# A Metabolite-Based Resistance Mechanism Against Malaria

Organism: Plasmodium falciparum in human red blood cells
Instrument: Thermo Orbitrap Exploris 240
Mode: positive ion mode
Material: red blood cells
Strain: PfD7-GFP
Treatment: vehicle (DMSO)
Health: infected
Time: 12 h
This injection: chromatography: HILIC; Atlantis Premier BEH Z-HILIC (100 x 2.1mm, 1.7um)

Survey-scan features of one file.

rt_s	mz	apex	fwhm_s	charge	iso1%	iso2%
1007	858.1706	2.9e5	8	-	-	-
1007	760.3485	2.7e5	12	-	-	-
1007	803.4696	2.7e5	9	-	-	-
1007	849.0511	2.6e5	9	-	-	-
1007	894.8206	2.6e5	6	-	-	-
1007	802.4190	2.5e5	6	-	-	-
1007	858.3938	2.3e5	7	-	-	-
1008	838.9980	5.0e5	9	1	42	-
1008	894.6415	4.6e5	14	-	-	-
1008	845.2195	4.2e5	9	-	-	-
1008	228.1953	4.1e5	185	-	-	-
1008	839.1635	3.5e5	12	-	-	-
1008	894.2882	3.1e5	6	-	-	-
1008	798.7367	2.7e5	32	-	-	-
1008	846.4949	2.6e5	8	-	-	-
1008	802.4708	2.2e5	19	-	-	-
1008	839.2765	2.2e5	22	-	-	-
1009	758.4998	3.9e5	42	-	-	-
1009	842.9993	3.4e5	23	-	-	-
1009	839.1084	2.8e5	11	-	-	-
1009	800.8399	2.8e5	6	-	-	-
1010	794.5774	3.3e5	9	-	-	-
1010	894.5252	2.9e5	19	-	-	-
1010	801.7862	2.7e5	6	-	-	-
1010	885.6902	2.0e5	9	-	-	-
1010	847.1082	2.0e5	10	-	-	-
1010	756.6502	1.8e5	7	-	-	-
1010	805.4228	1.7e5	5	-	-	-
1010	188.1277	1.6e5	37	-	-	-
1010	888.8782	1.5e5	9	-	-	-
1011	840.1658	5.0e5	12	-	-	-
1011	838.1626	4.0e5	11	-	-	-
1011	891.4699	4.0e5	8	-	-	-
1011	837.8884	3.6e5	11	-	-	-
1011	839.5537	3.0e5	4	-	-	-
1011	794.1025	2.5e5	8	-	-	-
1011	795.1042	2.5e5	11	-	-	-
1011	894.1718	2.5e5	13	-	-	-
1011	688.5471	2.1e5	12	-	-	-
1011	889.1159	1.9e5	8	-	-	-
1011	805.7931	1.8e5	7	-	-	-
1011	795.8912	1.4e5	6	-	-	-
1012	800.3126	3.4e5	25	-	-	-
1012	794.9463	2.2e5	4	-	-	-
1012	885.4654	2.1e5	9	-	-	-
1012	794.3142	2.0e5	14	-	-	-
1012	760.1984	1.9e5	11	-	-	-
1012	758.8005	1.9e5	7	-	-	-
1012	758.1499	1.9e5	7	-	-	-
1012	858.3355	1.6e5	13	-	-	-
1012	885.5198	1.5e5	7	-	-	-
1012	849.1629	1.4e5	9	-	-	-
1013	760.4485	2.6e5	6	-	-	-
1013	888.4671	2.2e5	9	-	-	-
1013	758.7505	2.1e5	12	-	-	-
1013	801.2034	1.3e5	10	-	-	-
1013	887.4090	3.1e5	24	-	-	-
1013	796.6311	2.1e5	7	-	-	-
1013	760.2974	1.8e5	7	-	-	-
1013	835.6611	1.5e5	5	-	-	-
1014	796.3688	5.0e5	12	-	-	-
1014	838.7756	5.0e5	19	-	-	-
1014	795.9988	2.6e5	20	-	-	-
1014	779.5174	2.4e5	11	-	-	-
1014	779.4262	2.0e5	5	-	-	-
1015	797.8421	3.6e5	16	-	-	-
1015	843.2741	3.4e5	6	-	-	-
1015	760.0475	2.4e5	9	-	-	-
1015	795.4719	2.4e5	27	-	-	-
1015	845.2741	2.3e5	5	-	-	-
1015	793.9452	2.2e5	10	-	-	-
1016	844.3291	3.4e5	19	-	-	-
1016	793.9977	2.9e5	12	-	-	-
1016	802.3649	2.3e5	19	-	-	-
1016	755.6976	2.0e5	13	-	-	-
1016	802.5742	1.7e5	12	-	-	-
1016	837.7735	1.6e5	12	-	-	-
1016	838.4951	1.4e5	9	-	-	-
1016	886.5856	1.3e5	6	-	-	-
1016	887.0544	1.3e5	7	-	-	-
1017	799.7849	3.7e5	8	-	-	-
1017	839.4984	3.1e5	30	-	-	-
1017	799.9439	2.7e5	33	-	-	-
1017	797.7892	2.7e5	17	-	-	-
1017	837.0504	1.8e5	6	-	-	-
1017	843.1641	1.7e5	9	-	-	-
1017	805.4768	1.6e5	7	-	-	-
1018	723.1918	3.6e5	16	-	-	-
1018	841.9990	2.7e5	10	-	-	-
1018	846.7740	2.5e5	6	-	-	-
1018	896.5240	2.4e5	14	-	-	-
1018	755.1484	2.3e5	12	-	-	-
1018	847.9412	2.0e5	6	-	-	-
1018	889.2885	1.9e5	6	-	-	-
1018	846.4945	1.9e5	7	2	147	-
1018	794.4725	1.8e5	9	-	-	-
1018	892.8187	1.5e5	10	-	-	-
1019	844.2180	3.8e5	27	-	-	-
1019	888.3504	3.5e5	22	-	-	-
1019	893.8766	3.4e5	33	-	-	-
